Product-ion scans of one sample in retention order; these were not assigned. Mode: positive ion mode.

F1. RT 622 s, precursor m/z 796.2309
81.032:22.4
87.045:42.2
99.080:16.8
101.098:13.0
117.092:14.2
157.123:13.8
175.130:24.5
186.127:14.0
233.172:25.2
244.168:21.7
247.833:12.5
273.191:13.4
331.223:15.5
380.241:15.7
389.259:15.8
409.270:20.7
438.285:15.2
438.786:15.1
447.292:18.9
467.312:26.9
496.334:31.5
496.834:24.5
525.349:19.9
554.373:27.6
554.872:15.4
563.373:18.1
583.386:15.0
612.411:18.1
621.416:16.5
679.461:24.1
737.511:24.5
792.877:12.7
793.214:15.1
793.497:100.0
794.030:13.0
794.492:41.9

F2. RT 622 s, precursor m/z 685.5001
87.043:71.7
115.079:42.4
117.091:100.0
157.124:57.1
175.133:83.2
186.125:64.9
215.150:71.2
233.173:56.0
244.172:72.2
255.157:41.4
273.186:47.1
305.872:85.9
313.199:50.8
325.217:65.5
409.276:54.5
409.776:44.0
438.289:53.9
438.781:43.5
447.290:90.1
467.307:46.6
467.810:49.7
496.329:65.5
505.336:63.9
563.383:68.6
621.418:68.1
679.459:80.1
679.817:58.6
683.437:49.7

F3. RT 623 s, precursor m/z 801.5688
87.043:11.8
175.133:10.9
186.120:12.2
233.176:11.4
267.179:12.3
409.267:16.1
438.292:12.6
438.792:12.6
447.295:14.0
467.318:11.9
496.324:27.1
496.834:17.1
505.337:13.7
525.354:14.4
525.853:17.2
554.377:13.2
563.375:10.6
583.907:10.9
612.413:15.8
621.414:10.8
679.463:11.6
737.507:25.9
795.546:24.3
796.553:15.7
799.919:17.2
801.571:100.0

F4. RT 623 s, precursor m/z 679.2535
81.033:5.9
117.094:2.6
157.104:2.1
215.149:2.8
233.175:2.5
248.171:2.6
305.879:3.5
322.219:2.8
327.085:3.4
337.106:38.2
338.108:8.9
339.114:2.0
365.070:2.7
365.137:100.0
366.139:17.3
367.107:2.1
371.245:2.5
380.251:4.1
380.761:2.2
383.149:2.5
438.287:2.2
439.202:5.6
447.286:2.5
495.265:7.5
496.262:2.0
505.337:2.3
551.331:5.2
552.333:5.1
607.390:7.5
621.407:2.4
631.402:3.0
663.451:12.8
664.449:7.6
675.949:2.5
676.451:2.1
677.411:22.0

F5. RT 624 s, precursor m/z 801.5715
87.044:15.7
99.079:10.2
117.092:13.6
305.872:12.4
313.196:12.9
325.220:13.8
363.907:10.6
380.247:13.1
389.257:19.9
409.260:13.6
429.278:10.0
437.274:10.3
438.289:16.3
447.293:13.4
467.312:14.8
467.809:19.7
496.327:26.1
496.835:14.1
525.355:14.1
554.372:26.8
583.394:14.2
583.892:15.3
679.469:13.5
737.508:16.8
738.503:10.6
795.542:22.6
796.540:11.2
799.920:24.1
801.572:100.0

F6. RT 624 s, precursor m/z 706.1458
81.031:2.7
175.132:2.8
184.077:2.6
226.952:4.1
229.147:3.3
233.182:2.7
302.205:3.3
337.103:4.6
365.136:100.0
366.139:17.9
445.277:3.3
496.321:3.0
602.435:4.0
660.784:3.2
664.337:3.3
679.691:3.2
686.778:3.3
687.473:3.3
688.721:2.8
690.132:2.8
703.006:4.2
703.140:5.4
703.822:9.3
704.154:7.0
704.494:8.3
706.145:43.8

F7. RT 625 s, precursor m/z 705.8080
81.032:8.9
87.045:14.6
145.081:3.0
158.963:3.0
175.133:3.3
186.124:5.6
197.115:3.6
215.148:5.2
229.139:3.2
233.176:3.4
243.103:3.0
247.836:2.8
325.222:4.6
344.900:3.5
365.136:100.0
366.139:25.8
367.161:5.7
445.272:3.6
545.364:3.5
686.812:8.5
687.150:6.6
687.815:3.8
702.491:4.0
703.546:7.3
703.806:8.8
703.886:2.8
704.144:4.9
705.804:56.1

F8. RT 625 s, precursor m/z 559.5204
87.042:1.6
99.084:1.5
152.080:1.1
153.984:1.1
162.134:1.3
175.013:1.7
182.081:1.6
184.889:1.3
226.116:1.1
226.943:1.7
252.986:1.6
261.164:1.5
296.301:2.3
322.967:1.7
337.104:3.1
337.243:1.4
352.761:1.3
355.128:1.3
377.928:1.1
385.272:1.1
389.006:1.6
426.940:1.2
457.280:2.3
475.011:1.4
511.356:1.3
512.936:1.5
513.312:2.0
515.257:1.3
515.313:1.9
517.005:1.2
549.702:1.2
557.382:1.2
557.462:2.3
557.557:1.5
557.939:1.4
559.519:100.0

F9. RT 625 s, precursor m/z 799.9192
87.044:62.8
99.081:58.9
101.096:36.3
117.092:48.6
157.122:48.3
175.130:25.7
325.220:25.1
331.214:38.8
344.904:36.1
363.917:41.1
364.248:29.9
380.245:44.2
389.251:38.6
409.769:30.5
438.290:36.9
438.798:29.1
447.298:43.8
467.308:92.1
467.812:35.9
468.314:31.7
487.329:26.8
496.330:65.3
496.834:44.8
505.338:46.5
525.353:54.3
554.371:45.8
554.875:40.7
583.395:26.8
621.418:55.8
679.459:51.0
737.505:51.2
795.550:100.0
795.891:30.1
796.548:58.5

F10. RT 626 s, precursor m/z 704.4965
87.044:17.2
117.090:11.5
229.146:5.1
234.173:5.2
248.163:4.9
258.164:7.5
267.181:5.1
273.188:7.0
296.186:6.1
309.229:4.5
313.198:6.0
337.103:5.0
345.229:5.8
365.137:100.0
366.142:15.7
367.138:4.6
372.249:4.9
423.770:6.5
503.046:5.5
603.392:4.4
699.166:5.2
701.477:6.0
702.491:8.1

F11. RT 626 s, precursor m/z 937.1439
101.061:7.2
157.122:12.9
226.950:6.8
337.123:6.3
369.184:7.2
527.382:6.1
528.015:7.0
576.336:6.8
651.523:5.9
749.497:7.2
803.555:9.2
803.656:9.0
894.644:6.8
902.124:7.4
902.184:8.5
902.607:6.6
903.142:6.3
913.655:10.1
914.141:7.0
914.692:11.2
915.129:7.2
918.662:7.4
929.067:7.9
932.581:6.6
932.657:9.2
933.137:9.0
933.293:6.6
933.632:11.6
933.747:7.0
934.167:30.0
934.670:55.8
935.166:11.4
937.148:100.0

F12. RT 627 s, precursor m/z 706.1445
81.033:6.0
87.044:7.2
117.089:4.6
175.127:2.8
186.124:4.4
233.172:6.3
244.168:3.8
258.166:5.7
267.182:3.7
273.184:3.0
291.223:3.0
337.108:3.1
365.137:57.8
366.139:14.3
530.297:2.5
603.398:3.7
652.462:2.5
679.453:2.6
681.461:3.3
687.138:3.4
702.503:3.3
703.515:2.5
703.820:15.7
704.162:5.8
704.266:2.5
704.490:18.2
704.567:2.6
706.148:100.0

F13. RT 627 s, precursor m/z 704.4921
81.033:15.0
87.043:23.3
99.083:7.5
117.090:13.1
157.124:13.8
175.134:8.2
186.127:17.6
200.123:9.5
203.127:12.4
229.146:8.2
247.829:13.6
273.184:9.4
305.872:8.4
344.917:8.2
365.135:100.0
366.138:21.3
487.335:9.4
533.332:9.3
661.461:8.0
687.144:11.4
701.123:8.3
702.509:23.6
704.497:40.6

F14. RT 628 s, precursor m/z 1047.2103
87.042:4.2
117.088:2.5
157.120:2.3
255.155:2.3
337.104:2.0
375.260:2.6
383.280:4.2
407.305:2.7
505.324:2.1
559.504:2.7
573.361:2.3
676.930:2.0
732.006:3.4
742.008:2.3
802.909:3.4
803.557:3.4
804.159:2.1
893.894:2.0
903.387:2.3
924.644:3.0
934.941:2.0
937.818:2.4
968.208:2.1
1017.668:3.9
1019.178:2.5
1023.693:7.8
1024.176:5.7
1024.715:7.0
1039.037:2.5
1042.644:3.0
1043.263:3.2
1044.026:2.6
1044.219:27.3
1044.736:32.4
1045.224:19.5
1047.211:100.0

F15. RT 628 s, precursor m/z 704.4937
87.044:25.6
101.094:7.6
117.092:17.8
175.133:7.9
186.124:17.3
200.122:12.3
203.126:10.4
233.172:10.3
267.181:14.0
365.136:100.0
366.140:15.5
525.359:8.1
690.469:8.0
698.823:7.6
701.419:8.5
702.165:9.8
702.491:16.9
704.484:48.2

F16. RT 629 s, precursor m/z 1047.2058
87.045:10.3
117.089:2.2
175.138:2.5
186.126:2.0
200.124:1.6
215.142:1.7
233.176:2.7
255.157:1.6
313.193:2.2
341.198:1.6
417.247:2.3
559.521:2.4
567.870:1.6
591.363:2.3
592.362:2.7
661.451:2.4
911.313:1.7
938.689:1.7
983.217:1.6
998.075:1.6
1019.165:1.7
1021.194:1.6
1023.691:2.1
1023.719:2.5
1024.221:3.4
1024.710:2.4
1025.216:1.6
1043.726:1.7
1044.018:1.8
1044.232:14.3
1044.599:1.6
1044.735:22.6
1045.163:2.3
1045.243:20.6
1045.411:2.9
1047.211:100.0

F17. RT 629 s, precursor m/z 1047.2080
87.045:9.5
117.093:2.1
145.086:2.5
157.128:2.0
198.119:2.1
200.122:3.9
203.129:3.4
221.141:3.5
229.145:3.1
244.173:1.9
345.227:1.9
358.196:1.9
525.179:1.9
559.541:3.0
679.489:1.8
719.495:2.4
727.917:1.8
827.560:2.5
893.625:2.0
961.082:1.8
961.150:1.9
962.191:1.8
998.682:2.0
1001.209:3.4
1018.569:1.9
1023.705:10.2
1024.210:9.1
1024.435:2.0
1024.714:3.9
1043.443:2.8
1044.231:16.2
1044.296:3.7
1044.385:2.3
1044.729:26.3
1045.229:20.4
1047.210:100.0

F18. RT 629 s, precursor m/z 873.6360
81.030:4.5
186.123:4.5
276.901:3.0
288.186:3.0
302.215:4.5
309.274:9.4
328.966:3.5
337.112:3.2
338.113:3.9
365.228:3.4
380.278:3.0
403.294:4.1
423.271:2.9
518.898:4.4
531.385:3.1
537.318:3.0
545.422:3.3
555.009:2.9
559.376:3.9
559.520:100.0
560.433:3.0
560.522:50.7
560.607:3.2
561.527:5.9
603.417:4.9
803.235:4.5
803.898:6.7
849.646:3.0
852.087:4.8
870.117:5.2
870.598:12.8
871.105:5.5
871.419:3.0
871.564:4.2
871.670:5.4

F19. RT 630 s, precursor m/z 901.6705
87.043:14.5
160.139:5.0
212.148:5.8
226.958:6.0
235.158:6.9
362.926:5.7
365.127:12.2
366.141:6.0
402.925:6.1
475.303:4.9
505.346:4.9
525.847:6.4
559.381:6.3
559.517:100.0
560.515:26.4
561.521:15.0
605.395:5.7
625.266:5.0
662.447:5.4
712.490:5.4
777.534:5.5
803.224:13.3
803.558:5.2
835.632:5.8
836.570:5.2
882.533:5.0
897.839:6.7
898.631:6.1
898.692:6.7
898.956:6.0
899.165:5.2
899.628:26.8
899.703:10.7
899.751:7.6
899.948:11.9
900.120:6.0

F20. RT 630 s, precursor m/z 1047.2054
87.045:6.3
117.094:1.9
159.141:1.8
203.130:3.4
313.203:2.0
335.198:1.5
359.203:2.5
383.271:1.7
389.248:1.7
427.298:1.5
441.814:1.9
475.290:2.0
509.318:1.7
532.331:1.4
625.910:1.7
803.222:1.9
803.560:2.7
869.905:1.5
953.165:1.5
968.764:1.4
979.674:1.5
1006.525:1.4
1023.135:1.4
1023.699:3.3
1024.199:4.9
1024.693:3.2
1039.159:1.4
1042.778:1.8
1044.233:18.6
1044.591:2.3
1044.733:28.2
1045.234:25.4
1045.365:1.6
1047.206:100.0

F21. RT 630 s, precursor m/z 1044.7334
87.044:100.0
88.047:10.2
117.092:33.2
157.122:10.2
203.129:12.2
355.260:10.9
383.103:9.9
417.246:10.9
462.391:12.8
679.412:11.2
747.501:15.1
784.542:10.9
802.888:9.9
863.569:10.9
957.041:12.2
961.180:12.2
994.686:9.9
995.190:13.5
995.897:10.2
997.667:15.5
1023.695:35.2
1024.195:48.7
1025.211:19.1
1040.185:10.5
1040.743:14.8
1041.728:10.9
1041.785:17.1
1042.248:31.9
1042.743:23.4
1043.197:14.1
1044.724:90.1

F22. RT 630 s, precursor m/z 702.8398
81.032:26.6
87.045:40.5
117.090:44.7
175.135:39.6
200.122:19.3
215.143:35.2
233.177:21.2
258.167:30.0
287.184:17.2
305.871:17.6
337.104:21.4
365.135:100.0
366.137:18.7
389.266:19.5
409.270:22.2
603.414:14.1
621.405:14.3
679.463:33.3
690.462:16.8
698.957:27.5
699.166:21.4
699.461:40.5
699.977:39.8
700.473:16.1

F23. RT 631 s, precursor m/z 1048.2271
81.032:5.6
87.044:10.3
99.076:3.1
100.083:3.3
139.071:3.2
157.123:2.3
163.103:2.9
203.120:3.2
261.166:2.8
313.220:3.0
341.194:2.4
365.139:2.7
475.291:2.6
515.320:2.2
559.547:2.2
679.466:2.8
803.567:2.5
882.588:2.4
909.120:3.3
909.644:3.0
995.177:2.6
1019.224:2.4
1023.687:6.2
1024.180:3.0
1024.219:5.0
1024.701:7.2
1044.237:27.2
1044.734:25.9
1044.848:2.3
1045.089:2.8
1045.236:26.5
1045.756:18.6
1046.262:9.6
1046.567:2.4
1046.709:93.2
1048.223:100.0

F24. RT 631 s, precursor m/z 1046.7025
81.031:4.1
87.045:16.1
117.094:5.5
138.864:2.2
175.136:2.5
233.180:2.6
335.688:2.2
387.240:3.2
417.217:2.5
417.249:3.0
448.297:2.9
475.283:2.4
526.354:2.6
537.865:2.9
679.443:2.1
680.444:3.3
849.579:2.6
882.591:2.2
960.693:2.5
1005.439:2.3
1023.703:4.1
1024.204:12.4
1024.697:5.3
1025.215:2.5
1042.240:2.9
1042.755:3.5
1043.233:2.3
1044.229:20.8
1044.724:16.0
1044.910:2.5
1046.706:100.0

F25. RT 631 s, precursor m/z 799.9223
99.081:50.3
101.095:62.5
117.091:75.3
157.123:52.4
175.135:35.0
305.872:34.2
363.920:45.8
389.255:34.2
409.265:54.9
438.288:50.1
447.296:44.7
467.311:91.5
467.813:42.3
496.332:56.7
496.835:41.0
505.333:44.3
525.352:72.6
525.854:53.6
554.376:86.4
554.887:68.2
563.383:42.3
583.396:35.2
583.894:53.4
612.417:47.8
621.420:39.2
679.462:58.3
737.500:63.9
738.507:40.8
795.543:100.0
796.558:50.9

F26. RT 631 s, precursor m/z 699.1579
87.044:62.9
175.132:47.7
203.129:28.9
233.179:30.5
247.831:28.4
306.204:32.5
337.071:24.9
360.245:27.4
371.241:40.1
387.233:35.0
389.248:26.4
429.280:26.4
438.285:34.0
447.298:39.1
496.331:27.4
554.382:41.6
559.517:40.6
560.531:49.7
563.368:24.9
603.418:27.9
621.432:27.9
679.468:25.4
695.964:41.6
696.136:72.1
696.474:100.0
696.798:32.0
697.477:47.2
697.569:48.2
697.651:25.9

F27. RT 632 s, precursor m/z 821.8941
87.043:7.1
99.078:6.3
175.137:10.5
206.143:5.9
267.155:5.3
352.155:5.3
438.280:6.3
559.520:12.1
626.933:5.3
683.504:5.3
685.447:7.9
697.446:5.3
720.739:6.6
737.510:6.7
751.622:5.3
798.056:7.4
800.029:5.5
802.888:57.9
803.220:88.2
803.561:34.1
803.840:5.3
803.902:13.3
804.557:5.8
818.199:7.0
818.562:7.1
818.742:5.4
818.916:11.3
819.253:8.0
819.587:10.1
819.636:6.6
819.692:5.5
819.900:22.6
820.236:25.1
820.319:9.9
821.895:100.0

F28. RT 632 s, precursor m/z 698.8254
81.031:52.2
87.046:79.8
117.091:78.8
157.122:31.5
175.134:87.2
176.135:30.1
186.127:36.9
233.181:29.1
247.835:36.5
258.155:22.7
273.192:53.7
284.872:20.2
286.860:20.2
287.189:19.2
302.209:36.0
311.291:24.6
331.739:20.7
337.100:27.6
392.909:23.7
406.286:20.7
467.322:23.7
525.350:26.6
559.517:100.0
560.527:66.5
621.407:28.6
638.957:25.1
675.446:24.6
676.357:20.7
695.228:42.4
695.475:44.3
695.980:81.3
696.489:35.0
696.637:24.1

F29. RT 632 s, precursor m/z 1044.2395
81.030:29.8
87.044:100.0
99.087:24.7
101.101:20.9
145.087:33.6
175.131:44.3
203.128:42.4
213.109:22.8
280.187:18.4
299.145:19.6
337.107:34.2
474.273:23.4
631.424:23.4
679.459:27.2
795.542:19.6
802.795:20.3
835.584:29.8
855.662:19.0
911.647:27.9
960.160:19.0
974.143:21.5
989.116:22.1
996.667:20.9
1023.710:63.9
1024.212:44.3
1024.692:60.1
1025.177:21.5
1025.707:22.1
1041.175:19.6
1041.758:34.8
1042.246:64.6
1042.730:27.9

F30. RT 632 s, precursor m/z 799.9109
99.081:47.2
117.091:41.1
175.135:34.2
233.175:50.9
273.187:38.3
325.221:30.3
363.912:47.4
380.248:41.6
383.255:31.2
389.252:52.1
409.271:44.2
438.290:47.9
438.790:40.5
447.292:35.4
467.307:36.1
467.811:34.2
496.331:69.8
496.828:28.6
505.336:46.5
525.358:36.3
554.374:51.4
554.880:28.6
563.379:27.9
583.899:48.4
612.920:34.6
621.421:55.1
641.435:27.9
641.947:30.3
670.459:30.3
679.457:48.8
737.501:80.9
738.500:30.0
795.549:100.0
796.549:61.8

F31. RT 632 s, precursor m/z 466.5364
109.098:3.9
149.059:3.8
177.115:3.5
186.122:3.8
226.953:9.8
239.147:5.9
264.989:2.6
270.317:2.4
271.328:3.3
299.109:3.1
311.128:3.1
329.225:3.8
337.109:2.8
337.261:2.2
401.128:2.8
404.796:4.3
425.026:3.3
427.071:2.1
453.299:2.4
453.338:2.1
463.066:2.1
464.420:2.1
464.523:2.1
466.534:100.0

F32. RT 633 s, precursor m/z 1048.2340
87.045:2.5
99.081:2.7
203.129:2.9
255.155:5.0
256.165:2.1
258.159:2.4
258.183:2.7
505.346:2.5
706.819:3.0
707.453:2.7
796.562:2.1
803.215:2.2
804.254:2.6
824.538:2.3
853.592:2.9
854.594:2.5
939.633:2.2
969.701:3.4
1023.697:3.3
1024.187:5.7
1024.708:4.8
1025.201:2.8
1025.721:2.8
1044.228:13.2
1044.726:25.7
1045.135:2.7
1045.251:14.5
1045.749:14.3
1045.972:2.3
1046.158:4.1
1046.272:4.9
1046.455:2.9
1046.531:2.7
1046.600:2.9
1046.705:90.1
1048.233:100.0

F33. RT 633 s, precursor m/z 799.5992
99.080:76.5
101.097:31.4
117.090:68.0
175.133:64.4
186.125:45.4
267.182:40.8
305.878:37.1
331.214:32.0
371.240:37.3
383.264:31.8
389.247:31.2
409.268:44.5
409.768:31.1
438.288:65.1
438.795:37.9
447.294:53.9
467.309:70.2
467.812:74.6
496.335:78.3
496.831:38.4
505.332:48.2
525.355:86.2
525.851:42.8
554.376:54.2
554.883:37.9
563.374:33.6
583.395:62.0
612.410:46.7
621.425:52.4
679.462:82.7
737.508:53.9
795.547:100.0
796.562:52.0
797.555:34.6

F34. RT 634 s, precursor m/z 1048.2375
87.044:9.9
117.092:4.1
145.084:2.1
157.105:1.6
157.126:2.8
177.140:1.8
200.123:1.6
203.128:2.3
313.205:2.2
323.158:1.6
503.309:1.6
621.425:2.2
622.429:2.6
679.455:2.3
706.482:1.7
707.461:3.3
853.582:4.6
934.255:1.6
970.672:2.1
987.440:1.6
1020.464:1.9
1023.723:4.2
1024.186:6.3
1024.700:2.9
1030.773:2.2
1038.437:1.7
1044.221:7.7
1044.736:11.9
1045.255:15.6
1045.748:19.0
1045.922:2.7
1046.069:2.3
1046.256:10.6
1046.620:3.8
1046.704:64.9
1048.230:100.0

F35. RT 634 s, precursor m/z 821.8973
87.042:11.9
337.110:5.8
353.891:6.0
381.061:5.8
536.389:6.0
553.881:5.5
744.756:7.8
752.628:8.2
771.985:8.8
778.408:5.7
787.041:6.4
802.710:6.4
802.894:60.0
803.225:73.9
803.502:8.5
803.560:60.0
803.900:11.6
804.250:7.2
804.562:7.3
818.240:7.5
818.926:7.3
819.081:11.2
819.550:6.0
819.645:7.3
819.793:5.5
819.912:6.6
820.228:30.5
821.895:100.0

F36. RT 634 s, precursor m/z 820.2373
99.080:22.2
117.093:27.8
233.168:20.1
365.222:25.3
389.243:26.3
412.277:21.1
447.290:23.7
475.286:22.7
480.585:25.3
600.049:19.6
675.357:19.1
685.389:19.6
685.439:24.7
699.469:22.2
785.521:22.2
796.556:25.8
802.896:83.0
803.211:78.4
816.071:74.2
816.572:100.0
816.709:28.9
817.097:20.6
818.060:29.9
818.557:28.3
818.607:49.5

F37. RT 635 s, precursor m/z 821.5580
99.082:7.5
203.064:7.2
229.140:6.3
233.176:8.2
313.196:6.9
414.269:8.6
417.241:6.6
445.286:6.3
687.456:6.3
707.467:8.3
769.151:6.4
787.059:7.1
797.610:10.4
802.892:47.3
802.996:7.2
803.141:11.0
803.227:87.9
803.552:19.6
803.896:12.1
804.229:15.4
807.229:6.3
818.577:13.8
818.634:7.4
818.787:6.9
818.917:6.1
819.418:16.7
819.654:11.3
819.908:25.9
821.555:100.0

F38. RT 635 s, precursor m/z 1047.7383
81.032:1.7
87.045:6.1
175.136:2.3
203.132:2.6
279.120:1.7
331.246:1.7
337.160:1.6
341.189:2.9
387.245:1.8
470.508:1.7
505.327:1.8
533.336:3.4
561.360:1.8
654.445:1.7
698.405:1.9
737.503:2.0
911.664:2.8
912.629:1.8
966.650:1.7
994.707:2.1
1012.902:2.3
1023.694:4.6
1024.723:3.4
1025.199:3.2
1027.708:1.8
1027.899:1.8
1036.723:1.7
1039.961:2.7
1043.811:2.6
1044.243:9.9
1044.714:10.1
1045.246:18.7
1045.570:1.7
1045.749:22.2
1046.182:2.3
1047.725:100.0

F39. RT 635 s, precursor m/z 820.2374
87.043:27.2
115.075:19.2
295.855:17.0
352.245:15.3
355.306:20.4
409.264:15.3
588.553:15.7
685.451:14.9
706.484:31.5
739.037:21.7
760.018:23.8
794.535:20.8
798.548:15.3
802.544:16.2
802.891:54.1
803.219:100.0
803.874:16.2
804.226:14.5
816.065:85.5
816.559:43.4
816.637:21.7
816.972:20.0
817.063:15.3
817.217:19.2
817.566:32.8
817.671:20.8
818.573:40.4
820.239:17.9

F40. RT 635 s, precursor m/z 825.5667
99.082:4.0
166.100:4.4
197.114:3.1
245.154:3.1
276.970:3.5
337.109:7.7
342.772:3.2
461.365:4.1
543.367:3.3
635.107:4.7
739.382:3.6
769.821:3.2
777.506:3.4
802.540:6.7
802.888:52.3
803.109:3.6
803.224:59.0
803.553:42.8
803.776:5.0
803.900:26.2
804.231:15.9
821.550:42.1
821.889:100.0
822.102:4.0
822.229:74.7
822.328:5.8
822.565:44.1
822.890:26.7
823.244:9.8
823.545:13.2
823.617:4.2
823.674:4.8
823.828:3.8
823.876:4.5
824.060:5.0
825.561:3.2

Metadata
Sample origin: Homo sapiens
MS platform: maXis
Study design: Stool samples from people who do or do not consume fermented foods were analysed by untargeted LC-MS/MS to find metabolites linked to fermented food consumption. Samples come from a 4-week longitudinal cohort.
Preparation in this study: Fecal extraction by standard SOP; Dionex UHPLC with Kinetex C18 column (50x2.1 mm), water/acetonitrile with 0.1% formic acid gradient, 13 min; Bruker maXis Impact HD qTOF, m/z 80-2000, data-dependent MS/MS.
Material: feces
Data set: Danone fermentation study
MassIVE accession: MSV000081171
